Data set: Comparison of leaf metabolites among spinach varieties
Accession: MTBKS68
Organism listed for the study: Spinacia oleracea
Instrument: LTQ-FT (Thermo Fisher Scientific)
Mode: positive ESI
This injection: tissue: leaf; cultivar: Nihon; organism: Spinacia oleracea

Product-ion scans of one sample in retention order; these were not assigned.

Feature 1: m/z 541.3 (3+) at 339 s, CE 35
Strong (33-100%) | 736.5
Medium (8-33%) | 491.3, 509.6
Weak (0-8%) | 680.0

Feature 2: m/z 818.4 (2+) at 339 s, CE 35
Strong (33-100%) | 786.6, 736.4, 680.0, 1164.5, 777.7
Medium (8-33%) | 1065.5, 744.3, 1221.5, 778.4, 1165.6, 472.2, 800.8, 727.8, 1358.7, 994.5, 808.6, 687.9, 665.8

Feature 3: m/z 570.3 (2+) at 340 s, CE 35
Strong (33-100%) | 541.5
Medium (8-33%) | 561.4
Weak (0-8%) | 539.6, 492.0, 505.8, 483.0

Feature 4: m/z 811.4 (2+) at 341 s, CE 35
Strong (33-100%) | 736.6, 680.1
Medium (8-33%) | 788.2, 737.4, 680.9, 1165.5, 1164.5, 666.5, 722.7, 793.4
Weak (0-8%) | 665.8, 1222.5, 1221.5, 1065.4, 1066.5, 727.6

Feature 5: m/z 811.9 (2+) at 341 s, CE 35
Strong (33-100%) | 737.5, 680.9
Medium (8-33%) | 736.6, 789.0, 680.2, 1166.5, 723.5, 1165.5, 666.2, 667.0
Weak (0-8%) | 1223.6, 728.1, 1164.6, 794.5, 1066.5, 722.7, 793.7, 728.9

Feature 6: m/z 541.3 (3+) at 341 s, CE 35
Strong (33-100%) | 736.5
Medium (8-33%) | 491.3, 509.6
Weak (0-8%) | 680.0, 497.8

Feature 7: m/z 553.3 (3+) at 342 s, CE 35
Strong (33-100%) | 690.5, 631.9, 575.6, 676.5
Medium (8-33%) | 541.7, 621.9, 733.0, 527.6, 681.9, 538.5, 701.5, 532.2, 489.3, 457.0, 529.1, 542.4, 667.9, 481.3

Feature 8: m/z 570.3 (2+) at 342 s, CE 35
Strong (33-100%) | 541.5
Medium (8-33%) | 561.5, 542.4
Weak (0-8%) | 506.0, 539.5, 492.0

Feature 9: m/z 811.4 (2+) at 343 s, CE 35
Strong (33-100%) | 736.6, 680.5
Medium (8-33%) | 679.8, 666.1, 737.4, 1164.5, 788.5, 1165.5, 723.0, 722.4, 787.8
Weak (0-8%) | 1221.5, 793.1, 1065.5, 1066.5, 1222.4, 727.6, 793.9

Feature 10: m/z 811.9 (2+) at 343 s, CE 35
Strong (33-100%) | 737.6, 736.9, 680.8, 680.2
Medium (8-33%) | 1166.7, 789.1, 666.4, 1165.6, 723.3, 681.4, 1164.6, 723.9, 667.0, 1067.6, 793.9, 1223.4, 728.2
Weak (0-8%) | 1222.6

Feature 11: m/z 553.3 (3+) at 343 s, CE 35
Strong (33-100%) | 690.4, 631.9, 701.6, 676.5, 733.0, 542.0, 425.8, 575.6
Medium (8-33%) | 481.0, 534.1, 681.6, 456.9, 632.8, 529.5, 538.1, 532.4, 460.6, 489.5

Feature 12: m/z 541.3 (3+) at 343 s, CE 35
Strong (33-100%) | 736.5
Medium (8-33%) | 491.3, 509.7
Weak (0-8%) | 680.1, 525.7

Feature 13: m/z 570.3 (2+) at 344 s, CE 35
Strong (33-100%) | 541.5
Medium (8-33%) | 542.4, 561.3
Weak (0-8%) | 561.9, 506.0, 539.6, 491.9, 483.0

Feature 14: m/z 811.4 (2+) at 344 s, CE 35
Strong (33-100%) | 737.0, 680.1, 736.3
Medium (8-33%) | 1164.5, 788.1, 722.7, 666.1, 1165.5, 793.2, 680.9, 1065.5, 1221.5
Weak (0-8%) | 1222.5, 1066.4, 727.7, 794.0, 994.4, 1166.5

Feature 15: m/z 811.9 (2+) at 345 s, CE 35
Strong (33-100%) | 737.5, 736.8, 681.0
Medium (8-33%) | 680.3, 788.9, 723.3, 1166.4, 666.9, 794.1, 1165.5, 1067.5
Weak (0-8%) | 1223.5, 1164.6, 1222.5, 666.1, 1066.4, 728.5

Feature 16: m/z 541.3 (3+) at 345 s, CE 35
Strong (33-100%) | 736.5
Medium (8-33%) | 491.3, 509.6
Weak (0-8%) | 680.0, 525.6

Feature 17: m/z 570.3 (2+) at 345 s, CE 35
Strong (33-100%) | 541.5
Medium (8-33%) | 561.5
Weak (0-8%) | 483.0, 539.3, 505.8

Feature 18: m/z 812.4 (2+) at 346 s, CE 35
Strong (33-100%) | 738.0, 737.2, 681.1
Medium (8-33%) | 680.2, 789.5, 1166.5, 667.2, 724.0, 1167.5, 1165.6, 795.0, 794.3, 682.0, 1066.4, 1223.6, 1224.6, 995.3, 1067.5

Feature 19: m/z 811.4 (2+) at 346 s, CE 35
Strong (33-100%) | 736.6, 680.1
Medium (8-33%) | 737.4, 788.1, 722.6, 1164.5, 666.1, 681.0, 1165.5
Weak (0-8%) | 793.6, 1221.5, 1065.5, 1222.6, 1066.4, 727.7, 666.9, 994.4

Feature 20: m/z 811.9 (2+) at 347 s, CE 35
Strong (33-100%) | 737.5, 681.0
Medium (8-33%) | 736.7, 680.3, 788.8, 1166.5, 723.5, 666.8, 1165.7, 794.0
Weak (0-8%) | 1066.6, 666.1, 1164.6, 1223.5, 789.5

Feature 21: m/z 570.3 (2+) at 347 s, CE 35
Strong (33-100%) | 541.5
Medium (8-33%) | 561.5
Weak (0-8%) | 483.0, 539.6

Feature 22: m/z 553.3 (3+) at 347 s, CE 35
Strong (33-100%) | 690.6, 631.7, 575.3
Medium (8-33%) | 481.2, 489.3, 746.7, 747.5, 456.7, 622.2, 623.1, 468.3, 702.1, 701.3, 526.2, 542.1, 676.9, 532.6, 676.3

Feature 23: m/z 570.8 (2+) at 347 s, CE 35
Strong (33-100%) | 541.5
Medium (8-33%) | 561.5, 542.4
Weak (0-8%) | 506.1, 539.5, 492.0, 483.0

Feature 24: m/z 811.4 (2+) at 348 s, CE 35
Strong (33-100%) | 736.7, 680.3, 737.4
Medium (8-33%) | 1165.5, 788.4, 681.0, 722.9, 666.1, 1164.6, 793.3
Weak (0-8%) | 1222.5, 728.5, 1065.6, 1166.6, 667.0, 794.1, 1066.6, 1221.7

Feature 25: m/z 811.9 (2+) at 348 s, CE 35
Strong (33-100%) | 737.4, 680.9, 736.6
Medium (8-33%) | 789.0, 680.1, 1166.5, 723.5, 794.2, 666.2, 1165.5, 666.8
Weak (0-8%) | 722.8, 1164.5, 1223.5, 1066.5, 728.6, 1065.5, 1067.4

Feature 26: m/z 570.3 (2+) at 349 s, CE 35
Strong (33-100%) | 541.5
Medium (8-33%) | 561.5
Weak (0-8%) | 506.0, 539.6, 492.0, 483.0

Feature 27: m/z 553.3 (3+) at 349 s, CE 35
Strong (33-100%) | 690.5, 631.7, 542.3, 676.4
Medium (8-33%) | 575.3, 632.4, 733.6, 498.3, 682.7, 489.3, 622.6, 538.3, 621.7, 732.9, 541.6, 630.4, 481.2, 677.3

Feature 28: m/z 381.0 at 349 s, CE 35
Strong (33-100%) | 313.0
Medium (8-33%) | 312.0

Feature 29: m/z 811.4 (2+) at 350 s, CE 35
Strong (33-100%) | 737.0, 680.5, 736.3
Medium (8-33%) | 679.8, 788.1, 1165.5, 722.7, 666.2, 1164.5, 793.6, 1066.5, 1222.6
Weak (0-8%) | 728.2, 1065.4, 788.9, 1221.6, 1166.6, 723.4

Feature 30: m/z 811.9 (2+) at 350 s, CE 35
Strong (33-100%) | 737.4, 680.9, 736.7
Medium (8-33%) | 788.9, 680.2, 1166.5, 666.5, 794.0, 723.6, 1165.5
Weak (0-8%) | 1223.5, 1164.4, 722.9, 728.5, 1067.6, 1222.6
